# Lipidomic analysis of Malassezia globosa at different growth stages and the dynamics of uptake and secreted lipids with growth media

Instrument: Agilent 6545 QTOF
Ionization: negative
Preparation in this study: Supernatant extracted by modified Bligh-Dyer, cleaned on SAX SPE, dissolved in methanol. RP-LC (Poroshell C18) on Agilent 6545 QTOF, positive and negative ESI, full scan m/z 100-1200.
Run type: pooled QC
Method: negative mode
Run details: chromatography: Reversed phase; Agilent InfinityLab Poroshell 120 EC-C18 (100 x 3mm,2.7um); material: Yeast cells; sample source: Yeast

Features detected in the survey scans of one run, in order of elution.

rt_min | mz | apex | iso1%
1.07 | 776.505 | 1.9e3 | -
1.07 | 572.329 | 1.1e3 | -
1.07 | 534.307 | 3.1e3 | -
1.07 | 1384.887 | 2.0e3 | 116
1.07 | 533.310 | 1.8e3 | -
1.07 | 715.467 | 1.7e3 | -
1.08 | 969.644 | 1.0e3 | 62
1.08 | 515.325 | 1.0e3 | -
1.08 | 537.323 | 1.5e3 | -
1.08 | 520.328 | 1.3e3 | -
1.10 | 527.324 | 2.9e3 | 42
1.10 | 311.224 | 1.6e3 | -
1.10 | 477.323 | 1.4e3 | 44
1.10 | 1390.898 | 1.5e3 | 51
1.10 | 363.255 | 1.1e3 | -
1.11 | 255.160 | 1.5e3 | -
1.11 | 330.237 | 1.2e3 | -
1.11 | 399.240 | 2.2e3 | 38
1.11 | 357.229 | 1.5e3 | -
1.11 | 444.277 | 1.2e3 | -
1.12 | 428.282 | 1.6e3 | -
1.12 | 520.366 | 1.2e3 | 45
1.12 | 225.796 | 1.1e3 | -
1.13 | 393.265 | 2.2e3 | 26
1.13 | 125.899 | 2.1e3 | -
1.13 | 107.025 | 1.5e3 | -
1.14 | 119.025 | 1.1e3 | -
1.15 | 447.296 | 1.4e3 | -
1.15 | 911.638 | 3.2e3 | 68
1.15 | 576.318 | 2.4e3 | 39
1.15 | 221.800 | 1.0e3 | -
1.16 | 525.319 | 2.7e3 | 31
1.16 | 109.041 | 1.8e3 | -
1.16 | 451.289 | 1.1e3 | -
1.16 | 169.834 | 1.4e3 | -
1.16 | 479.266 | 1.2e3 | -
1.16 | 550.337 | 1.1e3 | -
1.17 | 123.902 | 3.1e3 | -
1.17 | 385.240 | 2.9e3 | -
1.17 | 914.636 | 1.5e3 | 50
1.17 | 925.651 | 1.2e3 | 72
1.17 | 581.330 | 1.1e3 | -
1.17 | 869.544 | 2.1e3 | 42
1.17 | 841.547 | 1.9e3 | 56
1.17 | 386.243 | 1.3e3 | -
1.17 | 928.655 | 1.2e3 | -
1.17 | 480.288 | 1.1e3 | -
1.18 | 498.271 | 3.1e3 | 45
1.18 | 901.607 | 1.8e3 | 67
1.18 | 441.242 | 1.2e3 | -
1.18 | 939.635 | 1.2e3 | -
1.18 | 438.286 | 1.2e3 | -
1.18 | 172.830 | 1.1e3 | -
1.18 | 579.328 | 1.1e3 | -
1.18 | 248.971 | 2.6e3 | -
1.18 | 525.289 | 1.9e3 | -
1.18 | 528.319 | 1.6e3 | 46
1.18 | 549.268 | 1.1e3 | -
1.18 | 331.249 | 1.1e3 | -
1.18 | 897.555 | 1.0e3 | -
1.18 | 501.301 | 1.0e3 | -
1.19 | 503.263 | 1.2e3 | -
1.20 | 168.836 | 1.3e3 | -
1.20 | 211.134 | 1.7e3 | -
1.20 | 479.306 | 1.5e3 | -
1.20 | 223.798 | 1.3e3 | -
1.20 | 213.149 | 1.2e3 | -
1.20 | 155.874 | 1.2e3 | -
1.21 | 223.134 | 1.8e3 | -
1.21 | 116.026 | 1.3e3 | -
1.21 | 283.192 | 1.1e3 | -
1.21 | 467.303 | 1.1e3 | -
1.21 | 287.223 | 1.5e3 | -
1.22 | 479.267 | 2.9e3 | -
1.22 | 802.496 | 2.7e3 | 44
1.22 | 788.481 | 2.3e3 | 53
1.22 | 975.595 | 1.6e3 | 54
1.22 | 309.208 | 1.6e3 | -
1.22 | 616.316 | 1.5e3 | -
1.22 | 541.304 | 1.5e3 | -
1.22 | 520.309 | 1.5e3 | -
1.22 | 170.833 | 1.5e3 | -
1.22 | 480.299 | 1.4e3 | -
1.22 | 564.316 | 1.2e3 | -
1.22 | 259.192 | 1.2e3 | -
1.22 | 521.312 | 1.2e3 | -
1.22 | 592.311 | 1.2e3 | -
1.22 | 947.597 | 1.1e3 | -
1.22 | 157.016 | 1.1e3 | -
1.22 | 742.458 | 1.0e3 | -
1.22 | 906.572 | 3.1e3 | -
1.22 | 139.007 | 2.7e3 | -
1.22 | 133.009 | 2.6e3 | -
1.22 | 942.632 | 2.5e3 | 50
1.22 | 205.014 | 2.2e3 | -
1.22 | 534.345 | 2.1e3 | 39
1.22 | 131.014 | 1.8e3 | -
1.22 | 928.598 | 1.4e3 | -
1.22 | 179.015 | 1.0e3 | -
1.23 | 497.294 | 2.9e3 | 42
